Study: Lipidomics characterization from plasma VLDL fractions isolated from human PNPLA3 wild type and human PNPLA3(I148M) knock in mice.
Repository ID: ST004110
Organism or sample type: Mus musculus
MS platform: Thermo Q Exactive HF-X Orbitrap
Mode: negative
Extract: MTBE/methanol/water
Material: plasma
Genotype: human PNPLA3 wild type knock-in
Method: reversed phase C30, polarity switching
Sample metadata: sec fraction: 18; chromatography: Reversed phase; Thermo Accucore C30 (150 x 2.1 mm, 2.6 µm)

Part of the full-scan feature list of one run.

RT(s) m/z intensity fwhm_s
10 844.949 6.1e4 12
11 224.992 8.4e4 9
13 346.860 5.2e4 23
17 248.954 2.1e5 10
20 237.931 5.2e4 15
21 215.868 1.6e5 8
21 347.876 6.8e4 22
21 458.895 5.3e4 27
23 224.989 7.3e4 11
25 357.905 5.3e4 20
29 394.891 5.3e4 31
31 217.865 1.1e5 6
31 205.839 1.0e5 4
31 348.858 7.6e4 24
31 209.926 7.6e4 15
31 244.055 5.1e4 16
32 331.973 7.2e4 14
32 844.948 4.9e4 22
32 224.984 8.2e4 26
39 310.931 1.2e5 31
39 384.936 5.8e4 35
43 265.072 6.5e4 34
45 378.933 1.1e5 23
46 380.931 5.0e4 34
47 249.002 1.5e5 12
48 222.898 7.8e4 18
48 349.874 5.7e4 24
49 331.973 5.4e4 17
50 390.822 6.4e4 13
51 249.010 1.0e5 11
51 347.876 7.1e4 22
51 392.820 5.2e4 16
52 249.007 1.9e5 18
52 281.084 6.8e4 37
52 249.214 6.5e4 10
53 212.979 6.9e4 28
53 224.803 6.5e4 45
53 333.077 5.0e4 5
54 369.879 1.2e5 31
54 248.730 6.6e4 8
54 446.906 6.1e4 44
54 229.051 5.1e4 8
55 337.906 1.9e5 19
55 608.846 6.4e4 25
58 409.108 1.2e5 4
58 224.977 1.2e5 48
58 250.161 5.8e4 82
58 249.120 5.8e4 31
59 316.961 2.1e5 8
59 502.633 1.5e5 3
59 223.839 1.4e5 4
59 268.801 1.3e5 4
59 270.798 1.3e5 4
59 210.834 1.2e5 4
59 218.965 1.1e5 5
59 363.925 8.2e4 4
60 316.948 2.0e5 7
60 306.919 1.9e5 8
60 231.917 1.8e5 5
60 349.945 1.5e5 5
60 269.844 1.4e5 4
60 213.873 1.3e5 6
60 335.836 1.0e5 4
60 296.890 1.0e5 4
60 298.888 7.0e4 9
60 227.894 5.4e4 9
61 494.872 1.9e5 14
61 307.898 1.8e5 6
61 262.037 1.3e5 4
61 460.911 1.1e5 11
61 530.830 8.8e4 18
61 230.900 7.5e4 4
61 260.916 7.1e4 18
62 508.888 1.3e5 13
63 374.907 8.5e4 14
63 432.866 7.8e4 9
63 474.927 7.5e4 13
63 492.822 5.6e4 5
64 492.875 1.1e5 16
64 384.936 9.3e4 14
64 458.913 8.7e4 12
64 544.846 8.3e4 14
64 526.836 7.9e4 14
64 636.828 5.3e4 8
65 241.145 1.7e5 13
65 298.943 8.9e4 11
66 246.906 1.7e5 14
66 476.923 6.0e4 11
66 261.120 5.3e4 12
66 229.037 4.9e4 9
67 496.869 1.4e5 12
67 542.850 1.0e5 14
67 540.856 1.0e5 18
67 284.114 9.7e4 10
67 552.943 5.7e4 20
68 239.092 2.1e5 9
68 510.883 1.5e5 14
68 588.900 1.1e5 18
68 528.833 1.0e5 16
68 512.881 8.2e4 11
68 532.827 6.8e4 9
68 452.924 6.6e4 18
68 249.214 5.3e4 9
69 231.917 2.2e5 5
69 206.840 2.0e5 5
69 208.837 1.9e5 4
69 259.816 1.7e5 6
69 221.852 1.6e5 5
69 285.853 1.2e5 8
69 346.885 8.4e4 8
69 844.948 6.3e4 26
69 239.067 5.3e4 26
69 269.845 5.1e4 7
70 500.907 8.3e4 33
70 248.730 7.6e4 19
70 238.072 5.8e4 8
71 447.135 2.0e5 9
71 249.002 1.4e5 8
71 257.140 5.5e4 11
72 226.801 6.3e4 69
72 221.082 4.9e4 14
73 236.930 1.2e5 9
73 224.803 1.0e5 41
73 250.981 6.3e4 18
73 258.135 5.9e4 4
73 235.919 5.8e4 100
73 248.829 5.6e4 53
73 514.922 5.3e4 19
73 249.964 5.1e4 6
74 269.140 6.1e4 7
75 248.949 1.2e5 14
75 281.084 1.1e5 26
75 261.135 5.5e4 9
75 305.119 5.0e4 9
76 248.943 1.6e5 6
76 213.056 1.1e5 6
76 209.154 1.1e5 11
76 265.071 1.0e5 29
76 537.978 6.7e4 13
76 253.145 1.3e5 11
76 248.850 6.0e4 23
77 201.113 1.5e5 9
77 295.155 9.6e4 11
77 324.969 9.2e4 8
77 312.043 5.1e4 7
78 322.971 1.3e5 10
78 219.098 6.0e4 160
81 275.880 5.4e4 36
81 229.051 5.4e4 22
81 262.990 5.4e4 13
82 249.006 1.9e5 11
82 249.964 4.9e4 7
83 333.077 1.0e5 11
83 287.068 6.3e4 13
84 221.154 7.4e4 6
84 343.995 5.0e4 27
85 236.106 9.5e4 11
85 215.051 6.7e4 6
86 235.170 7.3e4 10
86 356.076 6.3e4 7
86 204.957 6.0e4 124
87 409.109 1.9e5 8
87 523.102 1.7e5 7
87 317.082 7.6e4 10
87 248.826 5.5e4 14
88 225.796 1.2e5 51
89 492.856 6.4e4 47
89 325.054 6.3e4 5
90 282.098 9.3e4 10
90 455.114 5.7e4 8
91 524.105 5.3e4 8
92 486.952 5.2e4 7
92 249.964 5.0e4 10
93 221.801 1.7e5 78
94 293.140 1.9e5 9
94 249.118 5.6e4 41
96 239.067 5.5e4 13
99 289.088 1.3e5 6
99 265.148 1.3e5 12
99 267.919 6.5e4 6
100 356.914 5.2e4 22
102 248.944 1.7e5 11
102 249.007 1.5e5 6
102 248.950 1.2e5 4
102 348.858 6.7e4 7
103 396.892 5.0e4 7
104 326.904 5.3e4 5
105 514.921 5.5e4 13
106 446.906 7.3e4 80
106 280.155 6.8e4 11
107 230.956 1.1e5 106
109 249.006 1.5e5 4
110 215.868 1.5e5 4
110 205.840 1.4e5 4
110 207.837 1.1e5 4
110 331.973 5.3e4 25
111 411.104 5.9e4 7
113 229.008 6.7e4 24
114 224.976 7.5e4 16
117 304.915 6.5e4 71
118 550.945 4.9e4 16
120 248.940 1.9e5 13
120 552.943 5.0e4 57
120 297.985 6.0e4 6
121 249.003 1.8e5 14
122 283.192 1.1e5 10
122 227.906 1.1e5 67
122 222.898 1.0e5 73
122 272.899 5.7e4 61
123 486.952 5.9e4 24
123 356.888 5.3e4 4
124 248.829 6.0e4 30
124 212.979 5.4e4 37
127 224.972 9.0e4 48
127 253.083 5.4e4 18
128 380.931 9.8e4 73
128 249.117 5.6e4 14
130 654.825 5.8e4 21
130 346.997 4.9e4 10
131 272.050 4.9e4 12
132 249.006 1.9e5 12
133 248.949 1.6e5 39
136 248.730 5.7e4 6
137 227.028 7.9e4 51
137 640.810 6.1e4 12
137 294.180 5.2e4 20
137 534.931 5.1e4 41
140 205.839 1.2e5 4
140 225.897 1.0e5 5
140 390.871 9.2e4 4
140 272.899 6.0e4 51
140 210.898 5.7e4 20
140 250.161 5.4e4 46
141 250.981 7.1e4 65
142 346.997 6.9e4 22
142 242.176 5.0e4 14
143 249.004 1.6e5 11
144 494.852 6.0e4 4
144 248.945 1.4e5 5
146 249.051 2.0e5 8
147 249.214 5.3e4 4
148 248.730 8.0e4 24
149 326.188 9.5e4 21
149 844.948 7.4e4 46
149 624.859 5.9e4 21
149 249.118 5.2e4 29
151 610.843 6.0e4 15
151 452.923 4.9e4 12
152 564.331 7.0e4 9
152 328.904 5.9e4 6
153 485.140 9.0e4 7
153 250.160 5.3e4 21
153 264.161 1.1e5 21
153 331.973 6.3e4 45
153 640.810 5.4e4 13
154 248.942 1.8e5 10
154 245.989 6.1e4 10
154 251.092 4.9e4 9
155 249.002 1.7e5 13
157 256.955 1.4e5 156
158 514.894 6.2e4 36
160 237.931 5.4e4 4
160 356.914 5.4e4 6
160 438.808 5.1e4 9
161 561.878 5.0e4 7
161 248.936 5.9e4 5
163 248.829 6.6e4 53
164 540.924 6.7e4 16
166 357.904 1.0e5 49
166 249.214 5.5e4 9
167 378.933 1.8e5 143
167 481.924 7.1e4 66
169 227.028 5.8e4 6
169 230.041 5.0e4 8
170 356.888 6.0e4 19
170 480.961 5.3e4 32
170 656.823 5.2e4 21
171 242.176 5.7e4 22
171 490.859 4.9e4 12
173 248.942 2.1e5 19
173 248.830 6.6e4 15
173 210.898 5.5e4 27
174 369.878 1.8e5 249
174 492.856 6.1e4 28
175 209.927 8.3e4 14
175 235.919 6.4e4 126
176 249.214 5.6e4 17
179 304.914 6.5e4 14
179 586.838 5.1e4 4
180 224.969 1.2e5 23
182 356.888 6.1e4 8
182 642.807 5.1e4 10
183 339.200 1.2e5 19
183 248.937 8.8e4 8
183 534.931 6.0e4 13
183 652.829 5.8e4 9
183 610.842 5.7e4 12
183 472.910 5.0e4 25
185 248.730 8.8e4 18
185 481.924 5.4e4 9
186 542.854 5.3e4 12
187 331.973 6.7e4 56
188 541.335 8.4e4 9
189 249.004 2.0e5 49
189 248.945 2.0e5 14
189 844.948 8.0e4 22
190 215.868 1.6e5 4
190 225.908 1.5e5 116
190 362.876 1.0e5 27
190 349.873 9.8e4 18
190 236.930 9.2e4 6
190 285.909 8.6e4 128
190 303.914 5.9e4 15
191 224.895 5.7e4 40
192 272.899 6.0e4 20
193 249.964 5.4e4 5
195 486.342 5.0e4 8
195 506.872 5.0e4 69
196 371.876 1.1e5 32
196 393.944 5.5e4 12
197 534.931 7.1e4 85
197 356.888 6.4e4 49
197 508.893 4.9e4 13
197 392.820 8.9e4 16
197 586.838 6.3e4 9
197 658.819 5.6e4 22
197 247.795 5.2e4 9
197 616.870 5.1e4 26
198 426.886 9.5e4 26
198 224.803 8.8e4 107
198 390.822 8.1e4 74
198 590.898 6.4e4 13
198 642.807 6.2e4 22
198 492.856 5.8e4 27
198 584.841 5.0e4 7
198 490.859 4.9e4 15
199 347.876 1.2e5 17
199 346.997 8.3e4 41
199 394.891 6.6e4 26
199 212.979 6.2e4 24
199 316.096 4.9e4 5
200 244.055 6.4e4 26
200 242.177 6.1e4 19
200 638.812 5.4e4 18
200 481.924 5.2e4 49
201 249.009 1.2e5 10
201 260.916 6.9e4 11
202 513.370 1.2e5 10
202 641.379 1.0e5 8
203 572.385 2.1e5 12
203 250.981 6.4e4 34
203 304.914 5.3e4 34
203 548.948 4.9e4 4
204 248.949 1.6e5 31
204 248.830 5.8e4 17
204 294.954 5.0e4 15
204 634.881 5.1e4 11
204 239.903 5.0e4 23
205 372.902 5.5e4 12
206 249.214 6.4e4 12
207 227.028 7.5e4 62
207 460.892 5.3e4 5
208 224.972 9.0e4 12
210 484.332 6.7e4 12
210 540.924 5.0e4 19
211 204.956 5.9e4 58
211 326.904 5.5e4 12
212 438.808 5.4e4 27
213 602.854 5.9e4 31
213 634.880 4.9e4 8
214 522.910 8.2e4 12
214 486.952 6.3e4 77
214 248.830 7.0e4 32
214 316.096 5.8e4 8
215 728.437 9.5e4 6
215 490.859 5.0e4 10
217 357.091 5.5e4 9
218 350.271 1.9e5 8
218 362.942 5.2e4 15
220 285.909 6.6e4 17
221 224.972 8.5e4 6
222 272.899 6.0e4 13
223 249.010 8.1e4 11
223 248.940 1.9e5 14
223 576.883 7.1e4 66
223 396.891 5.0e4 6
224 239.903 7.4e4 7
224 335.892 6.4e4 15
224 638.813 6.4e4 9
226 514.894 6.7e4 43
228 229.037 6.3e4 10
228 250.161 5.4e4 31
228 247.795 5.3e4 22
228 490.858 5.3e4 15
229 248.945 1.7e5 4
229 248.730 9.3e4 22
229 249.214 7.0e4 12
230 394.891 8.2e4 21
231 236.930 1.1e5 19
231 658.820 6.3e4 13
